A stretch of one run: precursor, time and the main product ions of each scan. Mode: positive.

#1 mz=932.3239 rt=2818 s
<masses>286.9112 287.8989 341.3104 348.2003 349.1672 486.1865 627.5933 647.3197 648.3396 668.7322 747.8258 796.7577 847.7236 874.3700 875.0415 896.7499 913.8929 914.5952</masses>
<heights>1.000 0.143 0.031 0.048 0.068 0.041 0.461 0.053 0.080 0.109 0.043 0.042 0.035 0.131 0.032 0.041 0.076 0.289</heights>

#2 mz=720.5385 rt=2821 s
<masses>184.0722 185.0759 186.0766</masses>
<heights>1.000 0.235 0.101</heights>

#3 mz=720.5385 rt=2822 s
<masses>183.9948 185.0004 186.0045 596.5316 702.5897</masses>
<heights>1.000 0.299 0.108 0.093 0.039</heights>

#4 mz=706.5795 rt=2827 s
<masses>184.0721 185.0757 186.0764</masses>
<heights>1.000 0.231 0.184</heights>

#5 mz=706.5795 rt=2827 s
<masses>184.0098 185.0093 186.0098 187.0075 688.6288</masses>
<heights>1.000 0.343 0.274 0.033 0.174</heights>

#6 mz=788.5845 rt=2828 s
<masses>184.0380 603.6420 647.5822 729.5728 730.6377 770.6960</masses>
<heights>0.153 1.000 0.702 0.051 0.076 0.085</heights>

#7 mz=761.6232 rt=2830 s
<masses>184.0032 185.0067 186.0305 281.0014 523.3477 575.9226 576.7294 589.5483 590.6140 619.3896 620.5182 621.6831 638.6378 702.6349 703.6014 718.4711 719.5493 725.7581 726.7405 743.5697 744.7273 752.2594</masses>
<heights>1.000 0.160 0.033 0.032 0.033 0.036 0.211 0.043 0.035 0.045 0.362 0.047 0.048 0.125 0.036 0.390 0.048 0.036 0.035 0.164 0.064 0.036</heights>

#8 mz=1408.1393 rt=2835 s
<masses>703.5928 704.6362 705.5942 718.6395 719.7281 886.7524 887.7085 888.6931</masses>
<heights>0.623 1.000 0.614 0.034 0.033 0.292 0.708 0.536</heights>

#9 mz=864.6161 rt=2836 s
<masses>184.0997 402.3436 540.6768 565.4022 625.7141 665.6585 679.6447 723.6604 762.7142 763.6555 777.7654 779.5879 783.7568 801.7568 804.7390 805.7227 806.6008 807.5376 818.8259 828.6621 829.6929 845.9270 846.7595 847.7865</masses>
<heights>0.110 0.064 0.032 0.031 0.034 0.079 0.551 0.098 0.040 0.087 0.046 0.103 0.033 0.057 0.097 0.208 1.000 0.046 0.032 0.062 0.053 0.054 0.402 0.032</heights>

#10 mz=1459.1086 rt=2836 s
<masses>703.5848 756.5610 770.6079 939.6606</masses>
<heights>0.476 0.755 0.078 1.000</heights>

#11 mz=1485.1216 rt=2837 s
<masses>703.6271 704.5756 717.5823 780.6719 781.6835 782.6802 796.6442 963.7523 964.8945 965.7151</masses>
<heights>0.542 0.060 0.030 0.034 0.080 0.883 0.081 0.033 0.137 1.000</heights>

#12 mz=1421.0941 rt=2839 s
<masses>703.5786 717.8655 718.6017 732.5706 901.6227</masses>
<heights>0.562 0.062 0.738 0.083 1.000</heights>

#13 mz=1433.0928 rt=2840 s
<masses>703.6254 717.6007 730.6093 744.6465 912.8058 913.6721</masses>
<heights>0.562 0.036 0.817 0.081 0.033 1.000</heights>

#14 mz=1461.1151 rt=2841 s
<masses>98.9837 124.9991 184.0721 185.0759</masses>
<heights>0.035 0.105 1.000 0.107</heights>

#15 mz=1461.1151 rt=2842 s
<masses>703.6500 704.6720 705.6296 718.7317 730.6053 731.6735 756.6082 757.6377 758.5975 770.6828 771.6526 772.5880 939.7168 940.7194 941.6963</masses>
<heights>0.358 0.489 0.267 0.044 0.049 0.063 0.436 0.776 0.495 0.043 0.079 0.066 0.404 1.000 0.874</heights>

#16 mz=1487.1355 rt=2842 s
<masses>703.7063 704.6688 705.6232 718.6772 719.6545 730.6034 731.6586 756.6884 757.6302 782.6017 783.6484 784.6189 796.6630 797.6688 798.7251 965.7128 966.7175 967.7076 1428.3228</masses>
<heights>0.313 0.512 0.229 0.036 0.034 0.099 0.099 0.102 0.107 0.454 0.834 0.535 0.046 0.088 0.055 0.412 1.000 0.825 0.041</heights>

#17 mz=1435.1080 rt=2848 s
<masses>703.6141 704.6165 705.5826 717.7000 730.5973 731.5687 732.5712 744.7341 745.5896 746.5914 913.6469 914.6752 915.6455</masses>
<heights>0.612 0.629 0.299 0.043 0.388 0.707 0.738 0.038 0.079 0.059 0.411 0.914 1.000</heights>

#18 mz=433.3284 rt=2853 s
<masses>98.9837 109.1004 149.0223 208.9514 210.9488 414.3334 415.3367</masses>
<heights>1.000 0.032 0.429 0.055 0.062 0.080 0.080</heights>

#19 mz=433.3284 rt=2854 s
<masses>85.0741 99.1219 127.0448 141.0593 148.9434 210.9643 269.1276 275.0673 289.0786 293.1296 307.1588 318.9953 320.8939 321.9917 322.8769 345.1065 370.3129 373.3288 397.1599 398.2400 414.4225 415.3593 416.3058</masses>
<heights>0.288 0.160 0.667 0.675 0.224 0.042 0.032 1.000 0.979 0.300 0.237 0.037 0.380 0.030 0.280 0.034 0.037 0.033 0.109 0.060 0.244 0.609 0.203</heights>

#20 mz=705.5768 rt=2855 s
<masses>184.0723 185.0759 186.0766</masses>
<heights>1.000 0.270 0.112</heights>

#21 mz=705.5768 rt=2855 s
<masses>184.0576 185.0646 186.0338 687.6439</masses>
<heights>1.000 0.324 0.143 0.168</heights>

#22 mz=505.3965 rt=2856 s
<masses>123.0570 150.8988 155.0326 169.0508 184.0875 235.9985 281.2634 283.0999 305.7631 311.1972 355.2142 357.2526 364.2791 365.1723 375.3988 383.4116 429.3851 430.5026 431.3950 442.3598 443.4604 446.0222 459.4775 460.3130 473.4904 486.7597 487.4859 488.5664</masses>
<heights>0.057 0.075 0.063 0.060 0.094 0.084 0.201 0.186 0.075 0.080 0.061 0.059 0.067 0.061 0.091 0.081 0.099 0.072 0.071 0.121 0.101 0.317 0.171 0.813 0.093 0.210 1.000 0.443</heights>

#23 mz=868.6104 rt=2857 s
<masses>184.0298 258.0719 497.2514 564.3279 570.4844 584.2797 605.7308 611.6898 627.5823 628.6057 653.6727 669.6772 683.7112 685.6361 725.6373 767.6794 768.3619 770.7686 781.5251 787.6792 808.6129 809.6394 810.8107 823.9424 836.7777 849.8726 850.7898 851.8540</masses>
<heights>0.110 0.426 0.105 0.116 0.068 0.107 0.078 0.363 0.069 0.063 0.114 0.064 1.000 0.115 0.085 0.172 0.063 0.070 0.122 0.085 0.115 0.161 0.164 0.062 0.072 0.190 0.449 0.112</heights>

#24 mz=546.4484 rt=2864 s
<masses>183.9994 252.9984 361.3158 365.2301 377.2964 407.3751 411.3024 416.3245 441.2561 447.3101 448.1259 458.4842 465.3699 472.4353 483.3242 485.3935 486.3885 487.2866 488.2951 500.5144 501.3189 502.3756 510.3996 511.3824 528.5000 529.3793 530.5007 537.8571</masses>
<heights>0.042 0.072 0.101 0.033 0.037 0.038 0.033 0.031 0.049 1.000 0.049 0.035 0.055 0.034 0.241 0.033 0.092 0.137 0.063 0.085 0.182 0.044 0.037 0.054 0.820 0.596 0.040 0.037</heights>

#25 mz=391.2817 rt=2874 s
<masses>113.0569 148.9839 166.9972 261.0094 279.1208 279.7869 373.3939</masses>
<heights>0.296 1.000 0.221 0.257 0.969 0.042 0.075</heights>

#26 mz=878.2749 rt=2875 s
<masses>184.0771 267.0970 281.0667 297.0981 340.8559 355.0037 371.1033 429.1302 445.1191 503.0808 577.2104 623.5833 627.7513 693.6951 694.5530 695.6573 790.8999 791.6664 814.6246 815.4545 818.6317 819.5933 820.7126 841.8123 842.5521 859.8567 860.6495 861.6570</masses>
<heights>0.111 0.114 0.197 0.057 0.066 1.000 0.208 0.290 0.312 0.160 0.138 0.397 0.053 0.058 0.052 0.121 0.077 0.085 0.069 0.316 0.279 0.583 0.083 0.082 0.072 0.309 0.319 0.067</heights>

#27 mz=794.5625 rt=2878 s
<masses>184.0063 577.5881 653.6051 735.5621 776.6240</masses>
<heights>1.000 0.114 0.147 0.117 0.047</heights>

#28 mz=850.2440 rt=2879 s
<masses>184.0139 281.0659 355.0883 371.1882 402.4553 429.1562 445.1328 486.3233 503.1547 512.3760 577.3707 650.7153 651.6373 665.6339 667.7294 740.7338 749.7639 763.6642 769.7937 776.5311 790.7291 791.7115 792.7291 804.1100 813.8262 815.1921 831.9288 832.7048</masses>
<heights>0.332 0.162 0.583 0.221 0.083 0.147 0.204 0.070 0.164 0.934 0.114 0.109 0.228 0.601 0.124 0.080 0.075 0.221 0.071 0.098 0.400 0.216 0.079 0.089 0.100 0.958 0.560 1.000</heights>

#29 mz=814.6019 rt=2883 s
<masses>184.0066 627.6165 628.6671 629.6144 630.2648 673.5952 756.6504 796.6593</masses>
<heights>0.088 0.059 0.080 1.000 0.049 0.160 0.105 0.038</heights>

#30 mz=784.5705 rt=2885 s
<masses>184.0398 185.0262 186.0460 599.6316 643.5975 726.6172 766.6383</masses>
<heights>1.000 0.219 0.081 0.154 0.071 0.070 0.053</heights>

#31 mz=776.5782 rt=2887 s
<masses>183.9706 496.4522 591.5939 635.6385 717.5695 718.6127 758.6154 759.6001</masses>
<heights>1.000 0.035 0.191 0.302 0.037 0.043 0.578 0.037</heights>

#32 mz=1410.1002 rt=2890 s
<masses>703.6086 704.6196 705.7922 706.5931 707.5509 708.4160 717.6274 718.5756 720.5907 721.6570 889.6425 890.6566 891.6439</masses>
<heights>0.553 0.571 0.033 0.719 0.665 0.033 0.039 0.031 0.076 0.078 0.881 1.000 0.032</heights>

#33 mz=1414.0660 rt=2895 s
<masses>706.6487 707.6329 708.5984 720.6306 721.6526 722.6342 890.7019 891.7777 1355.2498</masses>
<heights>0.612 1.000 0.589 0.083 0.132 0.094 0.062 0.046 0.043</heights>

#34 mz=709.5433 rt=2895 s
<masses>124.9990 184.0721 185.0758 186.0766 187.0799</masses>
<heights>0.034 1.000 0.376 0.308 0.034</heights>

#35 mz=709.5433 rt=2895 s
<masses>184.0105 185.0341 186.0340 187.0164</masses>
<heights>1.000 0.476 0.365 0.057</heights>

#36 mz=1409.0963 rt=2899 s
<masses>703.6416 706.5828 717.7510 720.5881 889.6775</masses>
<heights>0.664 0.772 0.033 0.079 1.000</heights>

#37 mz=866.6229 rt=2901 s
<masses>184.1332 208.0660 269.2955 540.5963 541.8092 542.6302 565.6697 606.2643 607.6093 627.7614 653.7847 662.4661 680.8317 681.7604 683.8069 725.6698 765.7646 797.5507 803.3179 804.1350 806.7863 807.6741 808.6530 820.7321 828.7068 830.6990 848.7206 857.7732</masses>
<heights>0.223 0.056 0.080 0.059 0.105 0.089 0.064 0.052 0.059 0.070 0.065 0.055 0.132 1.000 0.102 0.056 0.094 0.052 0.111 0.070 0.152 0.304 0.475 0.071 0.108 0.099 0.780 0.076</heights>

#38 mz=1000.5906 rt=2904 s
<masses>231.9438 376.1706 393.2892 394.2885 523.4836 525.5056 575.4345 581.1721 593.4322 612.4879 661.5134 682.2004 685.7129 706.7467 722.3966 754.4910 758.4058 801.7821 806.6637 807.5637 880.5181 919.8296 926.7054 938.7921 941.7407 965.7625 981.9497 982.7655</masses>
<heights>0.121 0.299 0.110 0.192 0.226 0.289 0.154 0.168 0.289 0.141 0.187 0.207 0.120 0.175 0.100 0.102 0.155 0.377 0.221 0.121 0.163 0.150 0.147 0.140 0.320 0.110 0.119 1.000</heights>

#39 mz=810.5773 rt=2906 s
<masses>124.9991 184.0722 185.0759 186.0766 187.0800</masses>
<heights>0.043 1.000 0.339 0.314 0.058</heights>

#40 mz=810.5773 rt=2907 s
<masses>184.0352 185.0227 186.0434 187.0244 728.6570</masses>
<heights>1.000 0.379 0.321 0.060 0.076</heights>

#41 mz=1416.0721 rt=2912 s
<masses>124.9991 184.0721 185.0758 186.0765</masses>
<heights>0.039 1.000 0.230 0.120</heights>

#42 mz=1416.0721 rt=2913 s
<masses>706.5907 707.6259 708.6097 709.5879 710.6682 720.8292 721.6367 722.6263 723.6855 724.6981 891.8424 892.8175 1357.1021</masses>
<heights>0.266 0.675 1.000 0.644 0.229 0.031 0.085 0.139 0.118 0.051 0.042 0.069 0.049</heights>

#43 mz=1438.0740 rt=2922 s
<masses>706.6238 720.6533 732.6333 746.6340 889.6796 915.6936 1379.1504</masses>
<heights>0.896 0.133 1.000 0.141 0.058 0.066 0.048</heights>

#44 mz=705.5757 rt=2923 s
<masses>166.1003 184.1097 185.0143 186.0628 687.7405</masses>
<heights>0.039 1.000 0.279 0.118 0.253</heights>

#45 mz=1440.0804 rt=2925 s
<masses>706.6362 707.6208 708.6050 720.7028 721.6536 722.6359 732.6479 733.6444 734.6328 746.6561 747.6381 748.6604 890.7158 891.7479 916.6611 917.7440 1381.2238</masses>
<heights>0.682 0.992 0.532 0.098 0.117 0.069 0.546 1.000 0.667 0.087 0.149 0.106 0.072 0.048 0.068 0.062 0.111</heights>

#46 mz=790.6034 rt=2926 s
<masses>183.9783 604.9691 605.6073 606.2615 649.5590 732.6250 772.6523</masses>
<heights>0.181 0.046 1.000 0.039 0.654 0.360 0.032</heights>

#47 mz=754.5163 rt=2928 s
<masses>318.1859 536.4182 571.5572 695.5393</masses>
<heights>0.076 0.150 0.167 1.000</heights>

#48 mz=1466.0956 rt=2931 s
<masses>732.6475 733.6267 734.6112 746.6345 747.6539 748.6675 916.6996 917.7915 1407.2852</masses>
<heights>0.675 1.000 0.569 0.077 0.153 0.086 0.067 0.044 0.065</heights>

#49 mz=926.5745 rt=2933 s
<masses>313.1872 333.3364 385.3198 437.3687 532.6107 533.4830 544.2877 552.3612 559.5073 584.8550 622.5150 623.3105 666.7451 714.9376 718.7106 719.4199 723.8929 732.7542 744.2350 755.5990 768.5208 798.5128 849.8109 854.6979 864.6486 867.3843 890.8685 908.6627</masses>
<heights>0.094 0.053 0.068 0.098 0.080 0.070 0.060 0.060 0.099 0.058 0.076 0.054 0.060 0.087 0.090 0.059 0.056 0.050 0.144 0.060 0.057 0.086 0.053 0.051 0.099 0.803 0.083 1.000</heights>

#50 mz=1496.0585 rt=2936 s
<masses>549.3922 551.5088 580.5699 706.7347 707.6805 732.6726 733.6566 736.6293 747.8206 749.7934 764.6580 765.5684 778.7840 790.6066 791.7373 806.7058 850.6860 898.0796 947.9259 1003.3674 1109.0468 1130.8318 1144.2142 1183.0360 1346.1534 1394.0120 1408.8300 1439.7192</masses>
<heights>0.043 0.048 0.053 0.162 0.312 0.645 0.927 0.065 0.067 0.047 0.565 1.000 0.118 0.222 0.371 0.042 0.063 0.051 0.154 0.076 0.088 0.771 0.061 0.086 0.046 0.063 0.057 0.088</heights>

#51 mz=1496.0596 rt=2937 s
<masses>706.6193 721.0881 732.7009 733.8105 746.6959 748.7401 762.7572 763.6089 764.7012 778.6041 790.7522 799.7657 806.6813 915.5051 947.6886 1003.9493 1122.3749 1129.4401 1130.1335 1131.2621 1142.7230 1369.1398 1437.3115 1496.0674</masses>
<heights>0.084 0.061 0.687 0.065 0.199 0.191 0.062 0.085 1.000 0.086 0.185 0.036 0.043 0.043 0.077 0.042 0.035 0.036 0.165 0.079 0.065 0.045 0.109 0.069</heights>

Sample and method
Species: Mus musculus
Acquired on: LTQ Orbitrap Velos Pro
Preparation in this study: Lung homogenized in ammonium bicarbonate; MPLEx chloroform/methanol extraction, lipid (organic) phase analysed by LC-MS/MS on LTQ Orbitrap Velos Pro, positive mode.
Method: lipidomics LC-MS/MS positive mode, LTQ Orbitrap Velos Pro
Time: 4 days
Material: lung
Project: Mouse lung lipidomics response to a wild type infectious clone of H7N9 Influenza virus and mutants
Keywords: omics, lipidomics, H7N9
Accession: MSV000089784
